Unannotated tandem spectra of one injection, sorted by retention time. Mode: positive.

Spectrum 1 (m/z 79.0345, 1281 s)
[61.0108, 34%] [62.0187, 8%] [62.9901, 4%] [63.9979, 100%]

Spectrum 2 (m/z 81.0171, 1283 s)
[61.0109, 1%] [63.0066, 22%] [64.0145, 5%] [64.9859, 2%] [65.9937, 62%] [81.0172, 100%]

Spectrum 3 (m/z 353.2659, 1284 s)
[62.9820, 6%] [86.0036, 4%] [90.9770, 5%] [98.8701, 5%] [150.1461, 4%] [157.2054, 4%] [182.1575, 5%] [191.1181, 4%] [210.8075, 5%] [245.1071, 4%] [258.2380, 4%] [294.0850, 4%] [308.2950, 6%] [310.2814, 4%] [335.2357, 5%] [353.2665, 100%]

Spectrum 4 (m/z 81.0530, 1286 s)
[61.0109, 2%] [63.0067, 36%] [64.0145, 9%] [64.9859, 4%] [65.9937, 100%] [81.0529, 43%]

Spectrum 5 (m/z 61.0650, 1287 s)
[61.0109, 37%] [61.0399, 3%] [61.0651, 100%] [61.0844, 13%]

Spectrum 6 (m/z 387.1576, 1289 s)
[91.0574, 1%] [207.0919, 1%] [285.0114, 1%] [355.0698, 1%] [369.1456, 1%] [387.1580, 100%]

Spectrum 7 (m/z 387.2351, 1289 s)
[62.9819, 1%] [91.0576, 2%] [95.0859, 1%] [207.0919, 2%] [275.7849, 1%] [315.1777, 1%] [329.1939, 2%] [355.0686, 1%] [387.2355, 100%]

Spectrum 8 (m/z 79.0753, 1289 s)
[61.0108, 35%] [62.0186, 9%] [62.9901, 4%] [63.9979, 100%]

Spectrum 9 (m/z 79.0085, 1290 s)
[61.0109, 34%] [62.0187, 8%] [62.9901, 4%] [63.9979, 100%]

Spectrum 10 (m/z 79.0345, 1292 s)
[61.0108, 35%] [62.0187, 8%] [62.9901, 4%] [63.9979, 100%]

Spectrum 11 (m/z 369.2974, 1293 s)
[62.9819, 1%] [88.0810, 1%] [93.0830, 1%] [109.1015, 1%] [123.1168, 1%] [135.1169, 1%] [143.9596, 1%] [149.1324, 1%] [161.1326, 1%] [182.8582, 1%] [272.1745, 1%] [324.3264, 1%] [327.0779, 2%] [337.0851, 2%] [369.2980, 100%]

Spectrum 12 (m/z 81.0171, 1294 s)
[61.0109, 1%] [63.0067, 22%] [64.0145, 5%] [64.9859, 2%] [65.9937, 60%] [81.0172, 100%]

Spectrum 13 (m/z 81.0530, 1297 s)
[61.0109, 2%] [63.0067, 35%] [64.0145, 8%] [64.9859, 4%] [65.9937, 100%] [81.0529, 41%]

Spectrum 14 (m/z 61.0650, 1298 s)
[61.0109, 38%] [61.0399, 4%] [61.0650, 100%] [61.0844, 14%]

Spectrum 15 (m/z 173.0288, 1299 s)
[59.0495, 1%] [101.0601, 1%] [111.0444, 2%] [116.9663, 6%] [129.0548, 1%] [130.9821, 10%] [131.0860, 2%] [141.0029, 1%] [144.9977, 11%] [145.1015, 2%] [154.9822, 1%] [155.0707, 2%] [156.9976, 7%] [159.0134, 100%] [173.0291, 28%]

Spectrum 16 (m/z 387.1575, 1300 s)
[62.9819, 1%] [193.0649, 1%] [207.0914, 1%] [210.1148, 1%] [285.0096, 1%] [387.1581, 100%]

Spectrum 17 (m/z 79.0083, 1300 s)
[61.0108, 35%] [62.0187, 9%] [62.9901, 4%] [63.9979, 100%]

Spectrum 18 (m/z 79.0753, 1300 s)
[61.0108, 34%] [62.0187, 8%] [62.9901, 3%] [63.9979, 100%]

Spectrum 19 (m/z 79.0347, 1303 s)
[61.0108, 34%] [62.0187, 8%] [62.9901, 4%] [63.9979, 100%]

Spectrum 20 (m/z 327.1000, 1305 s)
[89.0599, 2%] [93.0962, 1%] [151.1410, 1%] [153.0696, 1%] [198.9651, 2%] [242.9555, 1%] [253.1576, 1%] [255.1569, 2%] [315.0084, 1%] [327.1005, 100%]

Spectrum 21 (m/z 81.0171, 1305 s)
[61.0109, 1%] [63.0067, 22%] [64.0145, 5%] [64.9859, 2%] [65.9937, 62%] [79.0543, 1%] [81.0172, 100%]

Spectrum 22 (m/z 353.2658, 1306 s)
[51.9389, 5%] [53.0482, 5%] [60.0130, 5%] [62.9820, 7%] [78.9871, 5%] [90.9771, 7%] [95.0861, 7%] [127.1133, 5%] [183.2294, 5%] [208.0948, 16%] [224.9096, 5%] [308.2946, 12%] [353.2665, 100%]

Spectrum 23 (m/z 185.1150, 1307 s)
[68.0817, 4%] [106.9757, 5%] [129.0185, 5%] [131.9274, 5%] [137.0203, 4%] [139.0423, 7%] [143.0856, 5%] [157.1020, 7%] [160.9890, 4%] [170.1092, 5%] [185.1153, 100%]

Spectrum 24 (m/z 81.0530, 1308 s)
[61.0109, 2%] [63.0067, 35%] [64.0145, 9%] [64.9859, 4%] [65.9937, 100%] [81.0529, 42%]

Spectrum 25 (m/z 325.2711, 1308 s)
[86.0965, 2%] [91.0545, 1%] [233.1645, 1%] [325.2715, 100%]

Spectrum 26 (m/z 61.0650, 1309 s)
[61.0109, 43%] [61.0399, 5%] [61.0650, 100%] [61.0844, 15%]

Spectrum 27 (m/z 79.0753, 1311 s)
[61.0108, 34%] [62.0187, 8%] [62.9901, 3%] [63.9979, 100%]

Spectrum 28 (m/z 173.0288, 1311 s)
[101.0599, 1%] [111.0442, 2%] [116.9663, 5%] [130.9820, 9%] [131.0857, 1%] [141.0025, 1%] [144.9977, 11%] [145.1014, 1%] [154.9820, 1%] [155.0706, 2%] [156.9979, 7%] [159.0134, 100%] [173.0291, 27%]

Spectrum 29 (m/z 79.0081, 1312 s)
[61.0109, 35%] [62.0187, 8%] [62.9901, 3%] [63.9979, 100%]

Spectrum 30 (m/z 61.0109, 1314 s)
[61.0109, 43%] [61.0399, 5%] [61.0651, 100%] [61.0844, 17%]

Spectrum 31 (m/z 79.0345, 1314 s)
[61.0109, 34%] [62.0187, 9%] [62.9901, 4%] [63.9979, 100%]

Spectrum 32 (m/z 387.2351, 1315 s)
[62.9820, 1%] [88.0394, 1%] [207.0924, 1%] [209.0284, 1%] [315.1780, 1%] [327.1010, 2%] [327.3089, 1%] [329.1932, 1%] [342.3270, 1%] [344.0941, 1%] [387.2356, 100%]

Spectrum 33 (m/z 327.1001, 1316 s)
[62.9820, 1%] [89.0599, 1%] [178.9462, 1%] [198.9656, 1%] [208.0877, 1%] [242.9545, 1%] [255.1572, 1%] [327.1006, 100%]

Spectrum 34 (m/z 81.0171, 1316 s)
[61.0109, 1%] [63.0067, 22%] [64.0145, 5%] [64.9859, 2%] [65.9937, 62%] [81.0172, 100%]

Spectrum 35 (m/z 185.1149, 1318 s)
[86.1225, 5%] [89.9337, 5%] [90.0382, 4%] [95.0774, 5%] [106.9936, 5%] [114.8572, 4%] [129.0182, 6%] [131.1212, 4%] [139.0424, 6%] [143.0854, 7%] [153.0891, 4%] [157.1014, 8%] [185.1154, 100%]

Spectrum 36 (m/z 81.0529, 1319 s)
[61.0109, 1%] [63.0067, 34%] [64.0145, 9%] [64.9859, 4%] [65.9937, 100%] [81.0529, 43%]

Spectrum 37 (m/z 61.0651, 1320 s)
[61.0109, 51%] [61.0399, 5%] [61.0651, 100%] [61.0844, 18%]

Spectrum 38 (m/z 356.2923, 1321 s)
[90.0593, 100%] [177.9718, 98%]

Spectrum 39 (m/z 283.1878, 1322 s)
[57.0702, 6%] [57.0754, 5%] [71.0857, 6%] [81.0702, 4%] [83.0857, 5%] [85.1013, 7%] [89.0601, 6%] [91.9433, 6%] [95.0858, 5%] [114.0063, 5%] [142.0987, 5%] [208.2584, 14%] [220.2146, 5%] [220.9245, 4%] [223.0758, 11%] [251.1814, 14%] [265.0595, 6%] [271.8106, 5%] [283.1886, 100%]

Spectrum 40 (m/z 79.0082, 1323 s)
[61.0109, 34%] [62.0187, 8%] [62.9901, 3%] [63.9979, 100%]

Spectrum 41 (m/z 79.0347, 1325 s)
[61.0109, 33%] [62.0187, 9%] [62.9901, 3%] [63.9979, 100%]

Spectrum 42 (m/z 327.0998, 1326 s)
[89.0600, 1%] [105.0338, 1%] [137.0237, 2%] [215.0706, 5%] [255.1571, 1%] [327.1006, 100%]

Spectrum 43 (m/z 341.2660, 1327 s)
[57.0701, 1%] [62.9820, 1%] [78.0313, 1%] [82.9957, 1%] [90.9768, 1%] [91.0794, 1%] [309.1462, 1%] [341.2665, 100%]

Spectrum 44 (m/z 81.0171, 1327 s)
[61.0109, 1%] [63.0067, 22%] [64.0145, 5%] [64.9859, 2%] [65.9937, 62%] [81.0172, 100%]

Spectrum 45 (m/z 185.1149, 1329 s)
[53.0156, 4%] [55.9620, 3%] [56.0315, 3%] [91.1209, 4%] [129.0191, 5%] [139.0427, 6%] [143.0862, 5%] [185.1154, 100%]

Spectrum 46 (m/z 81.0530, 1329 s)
[61.0109, 1%] [63.0067, 36%] [64.0145, 8%] [64.9859, 3%] [65.9937, 100%] [81.0529, 47%]

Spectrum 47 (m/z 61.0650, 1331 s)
[61.0109, 47%] [61.0399, 4%] [61.0651, 100%] [61.0844, 17%]

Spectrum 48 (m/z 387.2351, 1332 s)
[61.0229, 1%] [70.9727, 1%] [76.9611, 1%] [150.0779, 1%] [193.0655, 1%] [207.0922, 2%] [208.2581, 1%] [219.7623, 1%] [224.8567, 1%] [249.2324, 1%] [258.2545, 1%] [272.8815, 1%] [285.0109, 1%] [315.1800, 1%] [327.1008, 2%] [355.0710, 1%] [379.9576, 1%] [387.2360, 100%]

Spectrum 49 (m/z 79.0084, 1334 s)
[61.0108, 34%] [62.0187, 9%] [62.9901, 4%] [63.9979, 100%]

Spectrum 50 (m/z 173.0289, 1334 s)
[111.0443, 2%] [116.9664, 5%] [126.9869, 1%] [130.9822, 9%] [131.0859, 2%] [141.0029, 1%] [144.9977, 9%] [145.1018, 1%] [154.9824, 1%] [155.0704, 3%] [156.9978, 7%] [159.0134, 100%] [173.0291, 26%]

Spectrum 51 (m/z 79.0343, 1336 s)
[61.0109, 34%] [62.0187, 9%] [62.9902, 4%] [63.9979, 100%]

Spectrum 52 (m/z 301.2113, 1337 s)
[53.9667, 1%] [62.9821, 3%] [83.0860, 1%] [86.0837, 1%] [99.0812, 1%] [102.1254, 1%] [111.0059, 1%] [120.9019, 1%] [171.0639, 1%] [189.0167, 3%] [209.0081, 2%] [268.9415, 1%] [301.2122, 100%]

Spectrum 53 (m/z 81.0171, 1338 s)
[61.0109, 1%] [63.0067, 22%] [64.0145, 5%] [64.9859, 2%] [65.9937, 61%] [79.0543, 1%] [81.0172, 100%]

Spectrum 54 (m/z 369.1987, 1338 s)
[67.0545, 2%] [69.0701, 2%] [71.0858, 2%] [81.0701, 3%] [83.0857, 4%] [85.0761, 2%] [86.0602, 4%] [90.9769, 29%] [95.0858, 3%] [97.1014, 2%] [103.0868, 2%] [109.1013, 4%] [121.1015, 2%] [135.1169, 3%] [147.1172, 3%] [149.1329, 2%] [161.1330, 3%] [175.1485, 2%] [301.2118, 100%] [324.3262, 3%] [327.0784, 4%] [369.2040, 5%]

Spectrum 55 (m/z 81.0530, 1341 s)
[61.0109, 1%] [63.0067, 34%] [64.0145, 8%] [64.9859, 3%] [65.9937, 100%] [79.0543, 1%] [81.0529, 47%]

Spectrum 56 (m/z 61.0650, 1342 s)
[61.0109, 51%] [61.0399, 5%] [61.0651, 100%] [61.0844, 19%]

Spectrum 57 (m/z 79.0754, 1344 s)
[61.0109, 33%] [62.0187, 8%] [62.9901, 3%] [63.9979, 100%]

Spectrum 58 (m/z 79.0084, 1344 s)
[61.0109, 34%] [62.0187, 8%] [62.9901, 3%] [63.9979, 100%]

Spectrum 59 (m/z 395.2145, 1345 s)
[89.0599, 1%] [90.9768, 9%] [208.9744, 2%] [259.1287, 1%] [271.8946, 1%] [327.1005, 100%] [327.2273, 69%] [345.1112, 3%] [363.0998, 2%]

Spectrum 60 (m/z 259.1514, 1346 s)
[129.0185, 2%] [229.9399, 1%] [245.1186, 1%] [259.1520, 100%]

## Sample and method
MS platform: Q Exactive HF
This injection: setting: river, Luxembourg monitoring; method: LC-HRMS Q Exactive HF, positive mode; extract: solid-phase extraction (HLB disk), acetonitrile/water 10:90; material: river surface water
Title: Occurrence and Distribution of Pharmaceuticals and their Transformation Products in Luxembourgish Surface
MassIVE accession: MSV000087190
